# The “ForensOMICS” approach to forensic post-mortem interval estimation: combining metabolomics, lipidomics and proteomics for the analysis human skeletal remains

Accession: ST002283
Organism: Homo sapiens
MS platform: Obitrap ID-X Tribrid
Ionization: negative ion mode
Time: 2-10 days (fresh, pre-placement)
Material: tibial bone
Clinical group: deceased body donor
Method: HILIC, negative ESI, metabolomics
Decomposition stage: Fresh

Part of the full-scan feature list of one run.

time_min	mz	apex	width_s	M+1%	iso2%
10.31	782.685	5.0e4	5	56	-
10.32	938.770	5.3e4	14	40	-
10.34	446.261	4.5e4	16	-	-
10.34	900.694	3.8e4	8	-	-
10.34	965.791	3.0e4	9	-	-
10.35	865.586	1.3e5	100	-	-
10.35	927.713	6.0e4	12	-	-
10.36	937.626	1.4e5	17	-	-
10.36	1037.819	1.2e5	15	-	-
10.36	823.540	6.5e4	64	70	-
10.36	1047.710	4.6e4	9	59	-
10.36	1017.708	3.4e4	13	-	-
10.36	1039.824	3.2e4	17	-	-
10.36	839.614	3.2e4	98	-	-
10.36	884.601	3.1e4	19	-	-
10.37	912.603	1.5e5	69	-	-
10.37	1061.827	6.0e4	11	-	-
10.37	705.657	5.7e4	5	-	-
10.37	895.579	5.7e4	16	72	50
10.37	1103.875	5.0e4	14	-	-
10.37	868.592	4.0e4	6	-	-
10.37	491.315	3.5e4	65	-	-
10.37	915.604	3.4e4	11	-	-
10.37	752.675	3.3e4	5	54	-
10.38	1011.714	3.3e4	10	-	-
10.39	710.620	8.2e4	5	-	-
10.39	719.566	7.4e4	43	-	-
10.40	913.604	1.2e5	18	53	-
10.40	866.589	1.2e5	87	48	-
10.40	704.653	8.3e4	6	-	-
10.40	726.659	7.9e4	4	46	-
10.40	981.673	5.9e4	8	-	-
10.40	995.808	3.5e4	6	-	-
10.40	940.628	3.4e4	12	-	-
10.40	684.639	3.2e4	4	-	-
10.41	975.743	1.3e5	15	-	-
10.41	717.566	3.9e4	7	-	-
10.42	1073.728	3.2e4	12	77	-
10.43	756.670	8.0e4	4	51	-
10.43	1027.740	5.1e4	8	-	-
10.43	731.594	3.0e4	4	-	-
10.44	724.644	3.0e4	5	-	-
10.45	668.610	6.5e4	6	54	39
10.45	694.867	4.4e4	6	-	-
10.46	824.590	1.4e5	5	62	-
10.46	788.641	1.2e5	5	52	-
10.46	689.487	1.0e5	4	-	-
10.46	752.591	1.0e5	5	-	-
10.46	956.647	9.7e4	67	50	25
10.46	760.611	9.2e4	6	-	-
10.46	942.808	8.1e4	5	47	-
10.46	761.614	7.5e4	4	-	-
10.46	1044.699	7.4e4	14	-	-
10.46	777.589	6.1e4	39	67	32
10.46	730.552	6.0e4	6	48	-
10.46	695.579	5.8e4	4	-	-
10.46	692.617	5.6e4	7	58	-
10.46	860.698	5.2e4	5	54	-
10.46	700.852	4.8e4	4	-	-
10.46	820.580	3.7e4	8	-	-
10.46	830.607	9.1e4	5	65	-
10.46	707.610	6.7e4	5	52	-
10.46	695.693	6.2e4	4	-	-
10.46	793.608	4.5e4	16	-	-
10.46	754.589	3.7e4	4	-	-
10.47	694.416	5.5e4	5	37	-
10.48	728.554	5.6e4	5	45	-
10.48	753.593	4.6e4	5	-	-
10.48	1191.922	3.3e4	8	-	-
10.49	1021.824	9.5e4	12	66	31
10.49	792.608	9.2e4	39	-	-
10.49	997.683	5.1e4	13	-	-
10.49	973.661	4.9e4	8	-	-
10.49	1087.749	3.5e4	16	-	-
10.49	1078.839	3.0e4	6	-	-
10.50	938.628	1.2e5	74	61	-
10.50	1120.886	3.6e4	9	59	-
10.51	677.549	1.0e5	5	44	11
10.52	692.654	6.5e4	5	54	-
10.53	917.741	1.2e5	10	59	-
10.54	910.717	5.0e4	4	-	-
10.55	947.751	1.5e5	10	-	-
10.55	838.615	1.0e5	147	-	-
10.55	797.506	9.1e4	58	-	-
10.55	759.613	6.1e4	8	-	-
10.55	937.723	3.9e4	6	-	-
10.57	666.638	4.7e4	4	45	-
10.58	938.727	3.0e4	7	-	-
10.61	974.771	3.6e4	12	-	-
10.62	948.754	1.0e5	11	-	-
10.62	766.690	5.3e4	6	68	-
10.64	686.619	1.1e5	4	53	37
10.64	967.755	4.7e4	13	-	-
10.64	713.638	4.3e4	3	-	-
10.64	740.674	7.4e4	5	68	-
10.67	973.768	5.0e4	12	-	-
10.67	770.685	4.1e4	5	-	-
10.69	738.659	5.0e4	5	37	-
10.70	927.724	1.2e5	12	54	-
10.70	725.639	6.6e4	5	42	-
10.70	692.654	6.0e4	5	-	-
10.70	776.635	5.1e4	5	54	-
10.70	899.707	4.2e4	11	-	-
10.71	910.736	5.6e4	12	-	-
10.76	938.760	3.8e4	15	-	-
10.78	1011.782	1.1e5	20	74	-
10.80	977.755	9.5e4	18	-	-
10.82	917.741	3.7e4	7	-	-
10.83	978.758	1.5e5	15	75	30
10.84	1013.793	4.3e4	23	54	-
10.87	878.554	5.7e4	41	51	-
10.87	781.569	5.2e4	52	-	-
10.87	757.545	3.4e4	31	-	-
10.87	833.563	5.8e4	49	-	-
10.89	530.368	7.0e4	85	-	-
10.89	710.664	4.2e4	5	65	-
10.90	754.690	4.9e4	6	52	-
10.91	784.701	8.4e4	5	55	-
10.91	774.672	3.8e4	4	50	42
10.93	844.736	4.8e4	7	-	-
10.94	998.686	4.4e4	23	54	-
10.94	706.669	3.8e4	6	-	-
10.96	790.651	2.9e4	5	-	-
10.97	739.655	5.6e4	5	44	-
10.97	945.771	4.7e4	12	57	-
10.97	995.786	3.1e4	16	-	-
10.99	709.361	3.4e4	15	-	-
11.00	756.545	8.3e4	47	-	-
11.01	364.876	3.7e4	62	-	-
11.04	832.563	1.4e5	68	-	-
11.04	412.121	7.0e4	90	26	-
11.04	726.384	4.9e4	79	-	-
11.04	751.408	3.1e4	36	-	-
11.05	508.347	9.6e4	40	-	-
11.05	517.298	7.0e4	75	-	-
11.05	844.631	6.7e4	76	-	-
11.05	798.508	6.5e4	47	60	-
11.05	969.771	5.2e4	12	73	-
11.05	780.823	4.7e4	39	-	-
11.05	899.629	3.1e4	4	-	-
11.05	637.322	2.9e4	9	-	-
11.07	794.721	6.5e4	6	51	-
11.07	694.669	4.6e4	5	40	-
11.09	784.693	4.3e4	5	-	-
11.09	1013.802	3.2e4	11	70	-
11.10	820.736	1.0e5	6	67	25
11.10	810.708	3.8e4	5	62	45
11.10	376.902	3.6e4	31	-	-
11.11	649.370	3.4e4	35	-	-
11.13	768.706	9.0e4	6	54	18
11.13	953.754	7.7e4	12	-	-
11.13	955.755	4.3e4	10	-	-
11.14	724.680	7.2e4	4	51	-
11.14	758.677	4.9e4	6	44	35
11.14	606.322	4.1e4	27	-	-
11.14	714.651	3.3e4	4	-	-
11.14	421.278	3.1e4	34	-	-
11.15	798.716	3.7e4	5	57	-
11.15	902.574	3.0e4	36	-	-
11.16	964.785	9.0e4	15	-	-
11.16	836.723	5.8e4	7	61	50
11.16	954.758	5.1e4	11	-	-
11.16	432.863	4.3e4	62	-	-
11.16	532.864	3.0e4	83	-	-
11.16	390.873	2.9e4	137	-	-
11.19	698.794	3.8e4	34	-	-
11.20	473.253	4.0e4	8	-	-
11.20	965.789	3.8e4	13	-	-
11.21	394.261	8.6e4	63	-	-
11.21	409.289	3.6e4	32	-	-
11.22	492.896	3.3e4	70	-	-
11.23	786.840	3.7e4	39	-	-
11.27	875.610	7.8e4	36	-	-
11.27	990.797	4.2e4	18	46	-
11.27	441.279	3.5e4	26	-	-
11.27	904.602	3.3e4	20	-	-
11.27	440.284	3.3e4	37	-	-
11.27	675.388	3.3e4	12	-	-
11.28	944.621	4.8e4	20	-	-
11.29	822.611	1.0e5	46	79	35
11.30	919.597	9.5e4	45	75	43
11.30	912.678	4.9e4	18	-	-
11.30	845.633	4.6e4	47	-	-
11.30	992.636	3.6e4	19	-	-
11.30	876.611	3.1e4	29	-	-
11.30	720.408	3.1e4	37	-	-
11.30	1034.675	3.0e4	23	-	-
11.30	852.602	2.9e4	23	-	-
11.31	820.736	6.4e4	5	50	-
11.31	894.649	5.6e4	17	-	-
11.31	834.756	4.3e4	6	59	-
11.31	650.366	3.3e4	44	-	-
11.32	808.737	3.7e4	4	55	-
11.32	700.794	3.0e4	28	-	-
11.33	911.677	9.3e4	22	-	-
11.33	846.752	8.5e4	6	-	-
11.33	945.644	8.3e4	21	60	-
11.33	827.583	7.2e4	34	-	-
11.33	411.268	5.2e4	46	35	-
11.33	936.696	3.8e4	11	-	-
11.33	916.669	3.4e4	20	73	-
11.33	498.914	2.9e4	63	-	-
11.34	509.350	3.9e4	21	-	-
11.34	856.560	3.2e4	34	-	-
11.35	442.892	1.2e5	84	-	-
11.35	910.680	9.1e4	24	-	-
11.35	588.895	7.9e4	81	-	-
11.35	439.282	7.7e4	38	-	-
11.35	826.586	7.2e4	32	-	-
11.35	895.653	4.1e4	26	-	-
11.35	526.848	3.3e4	75	-	-
11.36	702.807	4.8e4	52	-	-
11.36	828.584	4.2e4	25	-	-
11.36	770.794	3.3e4	12	-	-
11.37	520.908	1.4e5	82	11	-
11.37	855.557	4.9e4	30	-	-
11.37	991.637	4.1e4	21	-	-
11.37	987.693	3.1e4	24	-	-
11.37	430.926	3.1e4	76	-	-
11.38	782.721	4.2e4	5	53	-
11.39	812.732	3.7e4	3	54	-
11.40	738.695	3.9e4	4	38	-
11.41	498.845	5.6e4	66	-	-
11.41	650.865	1.2e5	78	-	-
11.44	750.695	2.9e4	5	59	-
11.54	530.865	3.1e4	60	-	-
11.54	812.723	2.9e4	5	52	-
11.56	838.738	4.3e4	6	73	49
11.63	796.736	4.7e4	5	53	-
11.63	752.711	3.9e4	5	65	-
11.63	570.842	3.8e4	85	-	-
11.66	462.877	3.2e4	52	-	-
11.67	576.861	1.4e5	84	-	-
11.67	386.860	3.1e4	66	-	-
11.68	368.888	1.4e5	88	-	-
11.68	566.832	6.3e4	63	-	-
11.68	438.872	5.0e4	66	-	-
11.69	568.835	4.4e4	54	-	-
11.69	594.836	3.1e4	38	-	-
11.70	504.862	1.4e5	81	-	-
11.70	578.866	7.5e4	63	-	-
11.70	638.829	4.1e4	39	-	-
11.70	704.808	3.6e4	16	-	-
11.71	633.342	3.0e4	15	-	-
11.73	916.669	3.2e4	11	-	-
11.74	439.281	9.0e4	13	-	-
11.75	636.822	4.3e4	16	-	-
11.75	920.599	4.1e4	12	-	-
11.75	944.621	4.1e4	9	-	-
11.75	991.637	3.6e4	13	88	-
11.75	484.328	3.3e4	13	-	-
11.76	894.649	5.4e4	15	-	-
11.76	494.833	5.1e4	64	-	-
11.76	646.853	4.9e4	64	-	-
11.77	368.245	1.4e5	18	-	-
11.77	977.757	7.8e4	12	71	62
11.77	827.584	7.8e4	14	52	-
11.77	712.836	7.1e4	77	-	-
11.77	855.558	4.3e4	12	-	-
11.77	714.840	3.9e4	16	-	-
11.77	515.894	3.2e4	34	-	-
11.77	496.831	3.2e4	56	-	-
11.77	774.803	3.0e4	19	-	-
11.77	766.781	3.0e4	15	-	-
11.78	848.767	7.5e4	5	54	-
11.78	630.807	4.1e4	19	-	-
11.78	706.817	3.7e4	80	-	-
11.78	852.603	3.5e4	11	-	-
11.78	649.370	3.3e4	15	-	-
11.78	1104.876	3.3e4	12	-	-
11.78	832.654	3.3e4	8	-	-
11.79	825.584	1.1e5	14	-	-
11.79	374.905	1.1e5	86	-	-
11.79	572.849	1.1e5	72	-	-
11.79	945.644	7.2e4	12	77	-
11.79	987.693	4.4e4	12	-	-
11.79	822.752	3.5e4	5	74	-
11.79	377.242	3.1e4	79	-	-
11.80	911.677	1.1e5	13	-	-
11.80	870.631	9.1e4	13	47	-
11.80	910.680	8.9e4	15	-	-
11.80	640.836	8.7e4	68	-	-
11.80	656.882	4.2e4	16	-	-
11.80	903.598	4.2e4	15	71	-
11.81	644.848	1.1e5	81	15	-
11.81	358.859	3.9e4	53	-	-
11.82	458.860	3.8e4	89	-	-
11.82	1091.844	3.1e4	10	78	-
11.82	1006.799	3.0e4	10	-	-
11.82	1034.676	3.0e4	13	-	-
11.83	648.368	6.4e4	17	-	-
11.83	560.347	6.0e4	82	-	-
11.83	912.678	5.2e4	13	-	-
11.83	936.696	3.1e4	13	-	-
11.84	909.677	1.3e5	15	-	-
11.84	510.879	9.9e4	70	14	36
11.84	506.860	5.7e4	72	-	-
11.84	500.849	4.8e4	55	-	-
11.84	562.820	4.8e4	58	-	-
11.84	895.652	4.4e4	13	-	-
11.84	508.874	1.4e5	88	-	-
11.84	718.853	7.3e4	18	-	-
11.84	634.820	6.4e4	62	-	-
11.84	708.824	5.8e4	64	-	-
11.84	444.889	4.6e4	9	-	-
11.84	776.811	4.2e4	16	-	-
11.84	464.876	4.1e4	10	-	-
11.84	409.289	3.9e4	15	-	-
11.84	642.834	3.1e4	18	-	-
11.85	632.806	3.3e4	15	-	-
11.86	574.847	3.8e4	65	-	-
11.86	426.846	3.6e4	73	-	-
11.88	436.875	1.2e5	85	-	-
11.94	406.269	1.3e5	9	11	-
11.94	359.261	4.7e4	7	-	-
12.10	576.861	1.3e5	19	-	-
12.10	374.905	1.0e5	20	-	-
12.10	376.902	3.7e4	19	-	-
12.10	780.742	3.6e4	5	60	-
12.11	464.876	3.8e4	20	-	-
12.13	498.914	3.3e4	11	-	-
12.14	874.612	4.3e4	16	-	-
12.15	504.862	1.4e5	18	-	-
12.15	436.875	1.3e5	20	-	-
12.15	394.261	7.8e4	17	-	-
12.16	530.368	5.6e4	17	-	-
12.16	714.841	3.9e4	17	-	-
12.17	706.816	4.3e4	17	-	-
12.17	444.889	3.8e4	18	-	-
12.17	698.794	3.6e4	15	-	-
12.17	684.337	3.5e4	18	-	-
12.17	798.592	3.2e4	17	-	-
12.18	496.831	3.0e4	18	-	-
12.19	572.849	1.2e5	17	-	-
12.19	636.822	4.0e4	16	-	-
12.20	370.242	4.8e4	17	-	-
12.21	712.835	6.7e4	17	-	-
12.21	562.820	4.6e4	17	-	-
12.22	368.245	1.2e5	17	-	-
12.22	718.853	6.8e4	16	-	-
12.22	700.793	3.4e4	14	-	-
12.22	650.366	3.3e4	15	-	-
12.23	442.892	1.1e5	19	-	-
12.23	945.645	7.9e4	14	-	-
12.23	704.809	3.8e4	15	-	-
12.23	364.876	3.7e4	18	-	-
12.23	997.683	3.6e4	17	-	-
12.23	512.876	3.5e4	17	-	-
12.23	786.840	3.4e4	15	-	-
12.23	681.505	3.1e4	10	-	-
12.23	947.647	3.1e4	15	-	-
12.23	660.399	3.0e4	17	-	-
12.24	559.344	1.5e5	17	-	-
12.24	795.591	1.1e5	15	-	-
12.24	894.650	6.0e4	14	-	-
12.24	500.849	4.6e4	17	-	-
12.24	726.384	4.5e4	15	-	-
12.24	831.560	4.1e4	16	-	-
12.24	903.599	3.6e4	14	-	-
12.25	644.848	1.0e5	17	-	-
12.25	566.832	6.2e4	18	-	-
12.25	634.820	5.8e4	17	-	-
12.25	600.373	4.0e4	19	-	-
12.25	358.859	3.8e4	18	-	-
12.25	936.696	3.3e4	9	-	-
12.25	440.284	3.1e4	14	-	-
12.25	916.669	3.0e4	14	74	48
12.25	650.865	1.1e5	17	-	-
12.25	588.895	9.2e4	18	-	-
12.25	977.757	8.3e4	12	72	-
12.25	753.544	7.8e4	14	-	-
12.25	578.866	7.3e4	17	-	-
12.25	506.860	6.0e4	18	-	-
12.25	646.853	5.0e4	16	-	-
12.25	570.841	4.7e4	18	-	-
12.25	574.847	4.6e4	17	-	-
12.25	564.818	4.4e4	16	-	-
12.25	755.543	3.5e4	16	61	-
12.25	409.289	3.2e4	15	-	-
12.25	649.370	3.0e4	15	-	-
12.25	852.602	3.0e4	13	-	-
12.25	662.823	2.9e4	15	-	-
12.27	370.885	4.9e4	21	-	-
12.27	780.823	4.8e4	16	-	-
12.27	776.811	4.3e4	15	-	-
12.27	642.834	3.5e4	15	-	-
12.28	510.879	1.0e5	17	-	-
12.28	508.347	8.5e4	15	35	-
12.28	494.833	4.5e4	18	-	-
12.28	998.686	4.3e4	15	-	-
12.28	630.807	4.2e4	17	-	-
12.28	606.321	3.8e4	15	-	-
12.28	520.908	1.3e5	19	13	-
12.28	825.584	1.0e5	15	73	70
12.28	648.368	6.1e4	15	-	-
12.28	979.758	5.0e4	8	53	-
12.28	426.846	3.7e4	19	-	-
12.28	441.279	3.5e4	13	-	-
12.28	720.408	2.9e4	12	-	-
12.30	909.677	1.4e5	15	77	64
